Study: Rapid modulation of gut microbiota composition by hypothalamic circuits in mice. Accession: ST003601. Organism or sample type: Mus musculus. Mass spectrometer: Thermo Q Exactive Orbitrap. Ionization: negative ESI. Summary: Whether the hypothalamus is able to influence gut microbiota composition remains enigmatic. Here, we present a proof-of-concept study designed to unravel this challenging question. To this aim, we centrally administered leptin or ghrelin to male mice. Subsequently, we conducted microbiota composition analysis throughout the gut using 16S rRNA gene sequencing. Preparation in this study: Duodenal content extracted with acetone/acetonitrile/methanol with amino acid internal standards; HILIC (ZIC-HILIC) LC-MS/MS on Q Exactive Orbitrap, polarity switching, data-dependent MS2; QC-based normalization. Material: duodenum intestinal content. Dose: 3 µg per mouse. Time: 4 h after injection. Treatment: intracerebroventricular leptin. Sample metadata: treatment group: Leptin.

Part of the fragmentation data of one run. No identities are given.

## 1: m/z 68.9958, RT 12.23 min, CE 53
64.416: 967 | 56.710: 948 | 53.470: 999

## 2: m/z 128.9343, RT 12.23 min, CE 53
109.668: 227 | 109.412: 242 | 91.991: 317 | 84.944: 999 | 79.296: 195 | 75.931: 189 | 64.335: 188 | 55.400: 178 | 51.591: 202

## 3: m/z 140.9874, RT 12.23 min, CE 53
134.976: 910 | 131.497: 904 | 91.993: 999 | 74.392: 805 | 59.583: 825

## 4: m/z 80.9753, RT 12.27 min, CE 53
73.812: 999

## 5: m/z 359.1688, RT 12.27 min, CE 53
359.172: 999 | 293.683: 399 | 219.174: 320 | 201.137: 467 | 131.084: 675 | 91.991: 650 | 73.041: 828 | 65.955: 274

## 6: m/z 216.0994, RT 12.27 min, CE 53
216.100: 800 | 187.421: 546 | 107.601: 616 | 88.041: 999 | 82.446: 502 | 74.023: 489 | 51.167: 463

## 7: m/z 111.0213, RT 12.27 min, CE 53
111.022: 418 | 92.177: 150 | 88.338: 142 | 78.959: 999 | 50.810: 126

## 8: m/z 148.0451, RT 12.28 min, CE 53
97.063: 447 | 91.990: 999 | 83.584: 385 | 72.794: 368 | 67.835: 362 | 67.702: 329 | 53.723: 365

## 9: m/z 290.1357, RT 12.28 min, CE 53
178.880: 956 | 91.992: 999 | 79.900: 886 | 70.013: 775 | 61.074: 735 | 60.885: 789

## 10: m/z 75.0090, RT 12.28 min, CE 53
75.009: 999 | 52.384: 136 | 50.751: 147

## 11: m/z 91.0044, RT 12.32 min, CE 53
72.370: 999 | 69.327: 863 | 63.639: 832 | 62.301: 876

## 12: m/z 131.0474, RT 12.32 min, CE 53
114.021: 999 | 113.037: 620 | 101.066: 398 | 91.991: 491 | 58.030: 483

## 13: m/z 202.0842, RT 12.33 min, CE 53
160.187: 264 | 91.991: 603 | 88.041: 999 | 84.093: 222

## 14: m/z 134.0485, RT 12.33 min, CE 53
134.049: 999 | 107.037: 543 | 91.993: 297 | 58.064: 187

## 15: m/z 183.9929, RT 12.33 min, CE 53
123.038: 173 | 113.991: 215 | 84.896: 153 | 70.000: 478 | 68.996: 999

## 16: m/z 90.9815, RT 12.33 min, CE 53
84.572: 911 | 73.098: 999

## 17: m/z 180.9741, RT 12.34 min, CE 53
170.353: 999 | 162.756: 975 | 153.551: 948 | 136.370: 931 | 110.360: 897 | 99.522: 845 | 64.707: 829 | 63.758: 826 | 56.036: 719

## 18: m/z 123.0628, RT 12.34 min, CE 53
115.756: 985 | 87.800: 968 | 77.029: 843 | 73.190: 941 | 63.125: 887 | 59.237: 749 | 58.765: 999 | 57.537: 654 | 53.516: 701 | 51.840: 923

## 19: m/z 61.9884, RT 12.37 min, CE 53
61.988: 999

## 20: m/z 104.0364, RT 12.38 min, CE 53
104.036: 535 | 88.652: 50 | 79.442: 42 | 74.025: 999 | 72.009: 432

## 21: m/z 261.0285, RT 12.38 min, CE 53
243.149: 417 | 229.019: 474 | 114.870: 373 | 91.994: 810 | 91.989: 412 | 80.966: 999 | 76.050: 380 | 71.014: 403 | 66.955: 326 | 59.014: 730

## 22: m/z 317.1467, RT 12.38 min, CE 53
258.737: 610 | 209.188: 705 | 125.981: 590 | 101.073: 666 | 88.041: 999 | 59.893: 543

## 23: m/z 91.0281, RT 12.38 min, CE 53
83.836: 999 | 74.248: 990

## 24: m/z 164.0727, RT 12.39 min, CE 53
151.176: 370 | 142.186: 391 | 120.503: 357 | 91.990: 999 | 71.431: 354 | 61.095: 277 | 53.184: 269

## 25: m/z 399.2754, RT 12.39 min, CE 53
360.546: 316 | 291.607: 330 | 185.450: 320 | 95.815: 298 | 91.990: 999 | 78.384: 264 | 73.305: 266

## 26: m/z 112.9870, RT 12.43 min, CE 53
112.987: 45 | 68.996: 999

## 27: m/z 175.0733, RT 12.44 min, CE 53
175.074: 152 | 145.064: 352 | 91.990: 101 | 88.041: 999 | 73.041: 103

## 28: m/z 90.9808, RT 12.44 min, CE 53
85.046: 999 | 56.918: 811 | 55.918: 790 | 55.009: 734

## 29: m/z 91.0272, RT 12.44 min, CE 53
82.104: 904 | 75.138: 959 | 70.720: 999 | 68.304: 792 | 56.680: 806

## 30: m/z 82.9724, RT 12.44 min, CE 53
79.632: 719 | 66.959: 999 | 59.843: 705 | 56.392: 675

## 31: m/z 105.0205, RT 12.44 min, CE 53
88.634: 153 | 77.819: 153 | 59.014: 999 | 56.994: 161 | 54.068: 143 | 52.707: 130

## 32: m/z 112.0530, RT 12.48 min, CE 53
112.053: 999 | 78.234: 41 | 61.680: 30 | 54.570: 24

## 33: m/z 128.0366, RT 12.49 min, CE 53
128.037: 999 | 91.989: 77 | 63.979: 66 | 56.013: 67

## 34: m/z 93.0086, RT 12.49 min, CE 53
77.109: 843 | 65.015: 999

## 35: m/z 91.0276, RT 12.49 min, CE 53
70.918: 990 | 70.725: 999 | 53.328: 946

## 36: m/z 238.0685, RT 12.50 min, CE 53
210.780: 68 | 209.047: 57 | 91.993: 109 | 80.982: 58 | 61.988: 999 | 51.901: 51

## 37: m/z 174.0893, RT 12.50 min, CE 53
132.832: 113 | 131.084: 999 | 91.990: 141 | 74.696: 117 | 73.156: 105 | 66.689: 108 | 61.696: 116 | 57.826: 98 | 54.303: 99

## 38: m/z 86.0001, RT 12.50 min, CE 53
86.000: 999 | 56.790: 192 | 53.283: 178

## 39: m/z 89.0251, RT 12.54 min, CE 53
89.025: 999 | 87.009: 37 | 77.345: 17 | 76.721: 16 | 71.014: 27 | 59.155: 19

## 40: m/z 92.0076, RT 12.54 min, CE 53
86.778: 999 | 86.713: 971 | 57.385: 873 | 56.214: 834

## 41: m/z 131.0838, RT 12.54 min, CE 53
131.084: 999 | 112.568: 220 | 91.992: 254 | 79.670: 201 | 56.083: 199 | 50.316: 183

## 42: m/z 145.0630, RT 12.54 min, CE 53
145.063: 538 | 117.319: 370 | 101.073: 472 | 91.991: 999 | 57.425: 328

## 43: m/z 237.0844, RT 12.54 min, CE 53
102.121: 36 | 91.992: 78 | 84.016: 34 | 74.945: 33 | 61.988: 999 | 57.931: 33

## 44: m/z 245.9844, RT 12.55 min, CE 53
201.933: 63 | 139.160: 53 | 91.993: 121 | 91.988: 117 | 72.057: 45 | 61.988: 999

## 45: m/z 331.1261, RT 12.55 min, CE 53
194.306: 999 | 101.084: 898 | 82.596: 833 | 79.736: 823 | 53.475: 751

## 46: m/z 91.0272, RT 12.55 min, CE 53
78.400: 821 | 65.380: 856 | 62.311: 999 | 60.656: 714 | 58.613: 828 | 53.489: 788

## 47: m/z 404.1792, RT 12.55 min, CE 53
404.178: 909 | 326.711: 920 | 268.000: 793 | 246.721: 781 | 240.297: 707 | 115.089: 999 | 107.920: 782 | 88.041: 955 | 73.041: 834

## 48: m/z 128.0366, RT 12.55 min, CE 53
108.968: 595 | 87.979: 648 | 84.944: 999 | 59.077: 609

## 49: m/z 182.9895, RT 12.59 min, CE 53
112.987: 238 | 68.996: 999

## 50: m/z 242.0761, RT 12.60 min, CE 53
174.091: 141 | 155.166: 169 | 139.900: 148 | 131.084: 999 | 91.990: 406 | 72.932: 126 | 63.897: 136 | 59.025: 165

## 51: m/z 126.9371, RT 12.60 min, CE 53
93.123: 326 | 82.947: 999 | 70.091: 359 | 57.951: 319

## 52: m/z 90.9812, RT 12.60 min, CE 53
80.834: 999 | 66.044: 734

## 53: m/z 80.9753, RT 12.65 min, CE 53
69.720: 793 | 57.324: 999 | 56.556: 895

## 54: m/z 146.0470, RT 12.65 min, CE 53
146.047: 524 | 123.939: 386 | 102.057: 999 | 91.993: 665 | 66.096: 347

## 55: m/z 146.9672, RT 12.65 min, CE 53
141.547: 49 | 88.557: 47 | 61.988: 999 | 61.182: 46 | 54.026: 44 | 52.860: 50 | 52.782: 40 | 50.977: 37

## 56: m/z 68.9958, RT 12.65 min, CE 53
66.241: 893 | 64.103: 819 | 63.339: 999 | 51.595: 944

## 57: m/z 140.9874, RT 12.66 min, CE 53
119.932: 999 | 112.301: 796 | 74.846: 743 | 67.461: 839 | 67.037: 730 | 64.249: 771

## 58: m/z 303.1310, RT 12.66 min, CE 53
288.114: 452 | 151.151: 463 | 125.037: 604 | 91.990: 999

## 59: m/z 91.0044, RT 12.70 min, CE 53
79.048: 854 | 61.198: 999 | 59.998: 885 | 53.504: 790

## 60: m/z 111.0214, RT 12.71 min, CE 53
111.021: 624 | 108.078: 390 | 91.995: 323 | 91.989: 906 | 83.969: 305 | 78.959: 999 | 76.999: 324 | 52.021: 287
